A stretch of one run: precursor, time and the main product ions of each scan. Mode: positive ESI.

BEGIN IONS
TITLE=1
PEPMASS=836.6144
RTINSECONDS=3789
777.673 100
653.669 16
776.959 14
183.964 4
652.757 1
END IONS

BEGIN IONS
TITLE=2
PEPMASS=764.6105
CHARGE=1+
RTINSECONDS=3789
184.074 100
185.077 25
294.316 11
186.078 9
125.000 3
640.596 2
764.602 2
146.982 1
END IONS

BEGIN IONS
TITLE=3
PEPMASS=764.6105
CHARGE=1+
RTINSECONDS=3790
183.963 100
184.963 27
640.696 10
186.003 8
579.680 8
294.256 6
639.733 6
623.658 4
746.720 2
378.276 2
526.437 1
666.711 1
747.634 1
577.546 1
END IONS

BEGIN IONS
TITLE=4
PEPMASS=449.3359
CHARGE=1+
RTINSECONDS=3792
431.477 100
291.237 60
290.175 55
141.132 50
142.095 33
308.263 27
309.238 18
389.382 17
289.253 15
143.101 14
100.110 14
193.213 13
165.078 11
432.502 10
407.282 8
391.476 8
151.074 8
179.059 8
149.001 8
137.121 8
419.754 7
418.812 7
351.339 7
441.340 7
390.684 6
337.322 6
349.138 6
347.411 5
281.265 5
376.332 5
113.109 5
440.467 5
430.527 4
263.290 4
433.277 4
234.230 4
END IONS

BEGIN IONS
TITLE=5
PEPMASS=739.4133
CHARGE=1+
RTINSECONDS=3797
365.406 100
347.378 40
340.032 34
722.481 33
721.841 12
720.691 6
615.784 4
614.757 4
608.890 3
680.649 3
364.102 2
679.730 2
683.747 2
695.707 2
235.287 1
263.307 1
277.305 1
637.690 1
399.330 1
207.172 1
181.148 1
366.310 1
681.974 1
379.371 1
179.194 1
209.220 1
END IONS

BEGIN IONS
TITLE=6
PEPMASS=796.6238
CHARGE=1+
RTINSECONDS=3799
615.715 100
183.983 60
264.235 47
616.705 32
265.238 31
633.722 28
736.677 20
614.722 19
737.621 19
617.709 16
655.725 10
634.725 8
632.703 5
603.719 4
753.579 4
613.676 4
618.723 3
266.314 3
292.366 2
293.292 2
641.752 2
612.716 2
778.773 1
528.429 1
434.373 1
777.781 1
444.468 1
602.731 1
604.747 1
510.484 1
END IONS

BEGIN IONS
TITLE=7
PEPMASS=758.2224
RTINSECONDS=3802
184.074 100
281.052 49
299.062 48
415.038 41
355.071 33
359.029 31
341.018 31
149.045 27
221.085 24
429.089 21
225.044 15
239.096 10
503.109 9
344.977 6
475.004 5
167.056 5
285.010 5
147.066 4
295.104 4
326.966 3
207.033 3
400.986 2
223.064 2
125.000 1
266.999 1
460.954 1
END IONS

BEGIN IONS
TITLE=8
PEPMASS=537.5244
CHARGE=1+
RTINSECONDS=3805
281.310 100
519.674 51
520.429 43
297.341 36
225.180 33
263.273 31
169.096 22
155.163 19
504.150 16
239.260 16
282.282 16
141.088 14
518.789 13
127.146 12
113.062 11
99.081 11
183.143 10
151.101 8
253.303 6
123.071 6
165.146 6
477.658 5
283.352 5
269.272 5
509.733 4
221.264 4
501.652 4
137.100 4
211.099 4
487.765 3
179.113 3
399.385 3
508.713 3
125.093 3
453.495 2
235.206 2
END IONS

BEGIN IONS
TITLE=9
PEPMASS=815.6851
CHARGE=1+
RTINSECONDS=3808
184.030 100
797.814 26
185.000 22
186.088 5
795.960 1
756.800 1
630.672 1
END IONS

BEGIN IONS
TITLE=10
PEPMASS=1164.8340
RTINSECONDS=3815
1146.934 100
1103.365 53
985.089 44
660.923 43
577.727 35
1022.789 24
421.398 23
1129.008 21
1107.008 20
1146.071 19
1002.883 17
1121.021 16
951.933 16
717.700 14
774.539 14
822.788 14
282.349 13
603.680 13
484.520 12
604.407 12
826.079 12
558.028 11
849.930 10
588.613 10
560.074 9
982.166 8
1113.597 8
1057.860 7
948.590 6
1063.311 6
556.633 5
581.437 4
552.016 4
END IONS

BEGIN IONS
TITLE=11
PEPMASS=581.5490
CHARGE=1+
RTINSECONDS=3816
563.672 100
313.315 56
239.208 8
562.786 8
339.346 6
268.311 3
257.282 3
240.269 3
564.608 3
297.363 1
324.383 1
137.183 1
546.660 1
END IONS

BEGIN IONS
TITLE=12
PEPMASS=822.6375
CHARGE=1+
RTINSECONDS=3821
184.003 100
763.713 38
762.677 20
642.878 6
681.730 6
554.482 6
641.792 5
779.721 5
639.836 5
264.257 4
659.920 2
804.710 1
508.560 1
660.853 1
813.381 1
640.846 1
638.783 1
510.582 1
265.290 1
END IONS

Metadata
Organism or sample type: Homo sapiens
Mass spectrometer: LTQ Orbitrap Velos
Preparation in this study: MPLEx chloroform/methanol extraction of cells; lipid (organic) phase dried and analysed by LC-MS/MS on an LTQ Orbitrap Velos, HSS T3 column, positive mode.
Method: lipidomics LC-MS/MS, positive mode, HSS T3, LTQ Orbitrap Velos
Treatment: mock infection (no virus)
Material: primary lung fibroblasts
Time: 36 h
Data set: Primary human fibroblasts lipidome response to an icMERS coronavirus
